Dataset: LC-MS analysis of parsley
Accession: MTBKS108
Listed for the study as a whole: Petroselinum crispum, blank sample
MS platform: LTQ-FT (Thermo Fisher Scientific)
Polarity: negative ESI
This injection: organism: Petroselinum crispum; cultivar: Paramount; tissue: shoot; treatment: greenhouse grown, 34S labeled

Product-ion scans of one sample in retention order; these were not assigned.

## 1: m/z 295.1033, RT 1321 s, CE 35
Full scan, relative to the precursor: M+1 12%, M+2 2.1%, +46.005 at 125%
| mass | intensity |
| :-: | :-: |
| 88.9714 | 35 |
| 101.0231 | 52 |
| 112.9564 | 42 |
| 115.0569 | 65 |
| 118.9824 | 50 |
| 130.9565 | 15 |
| 133.0708 | 100 |
| 143.0115 | 15 |
| 160.8599 | 12 |
| 210.9876 | 11 |

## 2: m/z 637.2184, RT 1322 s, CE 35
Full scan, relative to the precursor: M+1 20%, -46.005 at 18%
| mass | intensity |
| :-: | :-: |
| 203.2160 | 9 |
| 295.1609 | 100 |
| 503.2856 | 4 |
| 590.7499 | 2 |
| 591.7669 | 3 |

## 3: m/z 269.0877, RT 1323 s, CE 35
| mass | intensity |
| :-: | :-: |
| 133.0630 | 11 |
| 149.0376 | 23 |
| 167.0401 | 68 |
| 183.0593 | 9 |
| 201.1622 | 17 |
| 223.0888 | 100 |
| 225.0567 | 66 |
| 226.0652 | 5 |
| 227.0068 | 7 |
| 251.0606 | 7 |

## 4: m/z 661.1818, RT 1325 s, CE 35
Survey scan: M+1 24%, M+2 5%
| mass | intensity |
| :-: | :-: |
| 411.1830 | 5 |
| 471.3000 | 70 |
| 495.3010 | 4 |
| 513.1558 | 20 |
| 567.1906 | 14 |
| 585.2126 | 48 |
| 601.2056 | 14 |
| 619.2420 | 6 |
| 629.1655 | 100 |
| 643.2496 | 28 |

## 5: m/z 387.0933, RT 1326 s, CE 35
| mass | intensity |
| :-: | :-: |
| 153.0824 | 5 |
| 197.0768 | 2 |
| 225.1162 | 5 |
| 341.1937 | 100 |

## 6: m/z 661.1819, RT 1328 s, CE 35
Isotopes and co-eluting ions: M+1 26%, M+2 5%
| mass | intensity |
| :-: | :-: |
| 411.3383 | 5 |
| 453.1789 | 6 |
| 471.2062 | 58 |
| 513.1852 | 16 |
| 567.2659 | 10 |
| 585.2104 | 38 |
| 601.2471 | 7 |
| 619.2947 | 10 |
| 629.2548 | 100 |
| 643.2626 | 28 |

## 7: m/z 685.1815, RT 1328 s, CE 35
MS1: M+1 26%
| mass | intensity |
| :-: | :-: |
| 303.2338 | 6 |
| 321.2456 | 10 |
| 345.1506 | 6 |
| 363.0341 | 5 |
| 437.0579 | 2 |
| 521.0839 | 22 |
| 539.1135 | 7 |
| 581.1667 | 25 |
| 625.2774 | 15 |
| 667.1590 | 100 |

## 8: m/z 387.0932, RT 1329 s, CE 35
| mass | intensity |
| :-: | :-: |
| 153.0200 | 6 |
| 197.0509 | 2 |
| 225.0607 | 8 |
| 267.1243 | 3 |
| 341.2067 | 100 |

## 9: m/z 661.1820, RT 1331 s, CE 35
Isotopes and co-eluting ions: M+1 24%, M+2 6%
| mass | intensity |
| :-: | :-: |
| 453.2064 | 8 |
| 471.1604 | 74 |
| 495.3132 | 5 |
| 513.2398 | 21 |
| 567.3378 | 14 |
| 585.2244 | 36 |
| 601.3248 | 11 |
| 619.3936 | 16 |
| 629.2624 | 100 |
| 643.2559 | 26 |

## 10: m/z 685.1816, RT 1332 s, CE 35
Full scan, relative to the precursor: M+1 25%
| mass | intensity |
| :-: | :-: |
| 217.0020 | 2 |
| 303.0828 | 5 |
| 321.1120 | 9 |
| 345.0504 | 6 |
| 362.8835 | 3 |
| 521.1528 | 14 |
| 539.1505 | 7 |
| 581.2198 | 14 |
| 625.2411 | 14 |
| 667.0538 | 100 |

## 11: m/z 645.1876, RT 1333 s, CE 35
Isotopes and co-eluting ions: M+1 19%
| mass | intensity |
| :-: | :-: |
| 245.1262 | 4 |
| 435.3200 | 6 |
| 453.1876 | 9 |
| 513.2995 | 41 |
| 525.3712 | 3 |
| 535.1722 | 3 |
| 567.2117 | 23 |
| 585.1656 | 100 |
| 603.3279 | 7 |
| 613.3360 | 4 |

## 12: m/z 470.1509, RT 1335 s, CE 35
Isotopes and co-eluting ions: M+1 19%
| mass | intensity |
| :-: | :-: |
| 247.2159 | 2 |
| 319.3086 | 2 |
| 341.2405 | 100 |
| 350.3130 | 10 |
| 380.3218 | 9 |
| 392.4171 | 5 |
| 397.8097 | 4 |
| 424.0578 | 4 |
| 452.0936 | 9 |

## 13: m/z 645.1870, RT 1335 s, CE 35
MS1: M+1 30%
| mass | intensity |
| :-: | :-: |
| 381.1132 | 4 |
| 434.9049 | 4 |
| 453.2186 | 13 |
| 481.1132 | 4 |
| 513.1508 | 29 |
| 535.2083 | 5 |
| 543.3516 | 3 |
| 567.1873 | 27 |
| 585.2437 | 100 |
| 603.2548 | 8 |

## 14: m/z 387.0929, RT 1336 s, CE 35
| mass | intensity |
| :-: | :-: |
| 153.0026 | 7 |
| 197.1156 | 2 |
| 225.0480 | 7 |
| 267.1356 | 3 |
| 341.1827 | 100 |

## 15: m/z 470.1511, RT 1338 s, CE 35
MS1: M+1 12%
| mass | intensity |
| :-: | :-: |
| 277.8036 | 2 |
| 302.8893 | 2 |
| 341.1243 | 100 |
| 396.1097 | 4 |
| 451.9395 | 11 |

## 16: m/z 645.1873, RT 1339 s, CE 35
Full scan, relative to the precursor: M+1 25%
| mass | intensity |
| :-: | :-: |
| 421.4087 | 4 |
| 435.4207 | 7 |
| 453.2328 | 18 |
| 513.1779 | 47 |
| 535.2155 | 3 |
| 543.1497 | 4 |
| 567.0845 | 41 |
| 585.2637 | 100 |
| 603.2123 | 8 |
| 613.3589 | 4 |

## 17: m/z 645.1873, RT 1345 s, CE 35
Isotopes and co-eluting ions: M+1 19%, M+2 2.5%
| mass | intensity |
| :-: | :-: |
| 265.1151 | 15 |
| 283.1883 | 16 |
| 397.0765 | 21 |
| 415.2512 | 21 |
| 529.3574 | 11 |
| 569.1169 | 12 |
| 572.1724 | 14 |
| 587.1684 | 93 |
| 605.4249 | 100 |
| 615.3875 | 63 |

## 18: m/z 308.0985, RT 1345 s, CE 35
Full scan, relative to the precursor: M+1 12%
| mass | intensity |
| :-: | :-: |
| 128.0593 | 100 |
| 143.0135 | 3 |
| 162.0301 | 3 |
| 179.0547 | 9 |
| 254.1413 | 30 |
| 261.9197 | 3 |
| 263.9174 | 3 |
| 272.1479 | 49 |
| 290.0331 | 37 |

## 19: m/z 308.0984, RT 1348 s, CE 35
| mass | intensity |
| :-: | :-: |
| 128.0470 | 100 |
| 143.0164 | 3 |
| 179.0367 | 7 |
| 254.1173 | 20 |
| 264.0730 | 4 |
| 272.1765 | 42 |
| 290.1886 | 25 |

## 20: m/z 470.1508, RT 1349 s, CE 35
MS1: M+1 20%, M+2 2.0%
| mass | intensity |
| :-: | :-: |
| 279.0731 | 2 |
| 295.3059 | 5 |
| 334.0726 | 3 |
| 337.2406 | 6 |
| 341.0999 | 23 |
| 342.1566 | 50 |
| 387.0140 | 40 |
| 411.4554 | 5 |
| 424.9823 | 100 |
| 426.3195 | 3 |

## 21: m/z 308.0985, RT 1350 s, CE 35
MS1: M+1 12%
| mass | intensity |
| :-: | :-: |
| 127.9532 | 100 |
| 162.0992 | 5 |
| 179.0384 | 4 |
| 254.1131 | 36 |
| 264.1131 | 4 |
| 272.0796 | 34 |
| 290.0286 | 22 |

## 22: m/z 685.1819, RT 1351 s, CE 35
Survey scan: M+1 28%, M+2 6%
| mass | intensity |
| :-: | :-: |
| 346.1411 | 8 |
| 522.0976 | 17 |
| 556.9686 | 9 |
| 581.3206 | 9 |
| 582.1053 | 16 |
| 625.3214 | 9 |
| 626.1423 | 17 |
| 643.2802 | 10 |
| 667.1303 | 33 |
| 668.2057 | 100 |

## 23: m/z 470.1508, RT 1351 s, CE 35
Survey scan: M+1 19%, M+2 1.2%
| mass | intensity |
| :-: | :-: |
| 262.9848 | 7 |
| 323.2134 | 3 |
| 337.3512 | 4 |
| 341.2250 | 50 |
| 342.1669 | 47 |
| 380.9724 | 4 |
| 383.2061 | 4 |
| 386.9185 | 48 |
| 391.1124 | 4 |
| 425.1499 | 100 |

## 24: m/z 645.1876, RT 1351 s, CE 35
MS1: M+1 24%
| mass | intensity |
| :-: | :-: |
| 265.1182 | 35 |
| 395.1179 | 12 |
| 397.0988 | 16 |
| 415.1888 | 30 |
| 511.4522 | 16 |
| 555.1675 | 20 |
| 573.0998 | 11 |
| 587.2857 | 100 |
| 605.2997 | 100 |
| 615.2006 | 57 |

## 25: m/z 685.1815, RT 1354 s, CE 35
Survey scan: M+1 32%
| mass | intensity |
| :-: | :-: |
| 321.2151 | 3 |
| 344.9087 | 3 |
| 345.9288 | 4 |
| 521.1799 | 6 |
| 522.1937 | 13 |
| 581.1402 | 6 |
| 582.2080 | 15 |
| 626.2602 | 13 |
| 667.0603 | 18 |
| 668.2037 | 100 |

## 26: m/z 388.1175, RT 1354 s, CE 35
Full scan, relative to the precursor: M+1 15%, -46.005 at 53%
| mass | intensity |
| :-: | :-: |
| 153.0630 | 6 |
| 153.9986 | 9 |
| 196.9443 | 5 |
| 198.1668 | 3 |
| 226.1242 | 10 |
| 230.1927 | 2 |
| 268.0617 | 8 |
| 296.0540 | 2 |
| 341.2571 | 12 |
| 342.1679 | 100 |

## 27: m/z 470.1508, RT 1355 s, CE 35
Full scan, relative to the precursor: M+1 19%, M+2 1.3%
| mass | intensity |
| :-: | :-: |
| 295.1800 | 6 |
| 341.1283 | 46 |
| 342.1742 | 71 |
| 371.0342 | 5 |
| 387.1504 | 41 |
| 409.3329 | 8 |
| 411.3295 | 6 |
| 425.0927 | 100 |
| 429.4159 | 5 |
| 453.2121 | 7 |

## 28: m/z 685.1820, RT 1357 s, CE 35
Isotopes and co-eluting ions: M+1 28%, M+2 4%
| mass | intensity |
| :-: | :-: |
| 345.1010 | 10 |
| 521.2367 | 13 |
| 522.0657 | 33 |
| 540.0578 | 12 |
| 581.1957 | 20 |
| 582.1644 | 10 |
| 625.0451 | 10 |
| 626.2044 | 19 |
| 667.0078 | 35 |
| 668.1574 | 100 |

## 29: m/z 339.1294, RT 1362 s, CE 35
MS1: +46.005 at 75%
| mass | intensity |
| :-: | :-: |
| 160.8524 | 3 |
| 207.0813 | 100 |
| 209.9932 | 4 |
| 249.1810 | 6 |
| 279.0496 | 19 |
| 281.3539 | 4 |
| 293.0414 | 18 |
| 297.1211 | 6 |
| 309.2376 | 3 |
| 321.2339 | 4 |

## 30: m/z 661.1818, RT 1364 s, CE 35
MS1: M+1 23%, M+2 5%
| mass | intensity |
| :-: | :-: |
| 453.1187 | 8 |
| 471.2025 | 62 |
| 495.2180 | 11 |
| 513.2567 | 23 |
| 567.2668 | 11 |
| 585.2909 | 45 |
| 601.1715 | 13 |
| 619.2552 | 13 |
| 629.1457 | 100 |
| 643.2901 | 24 |
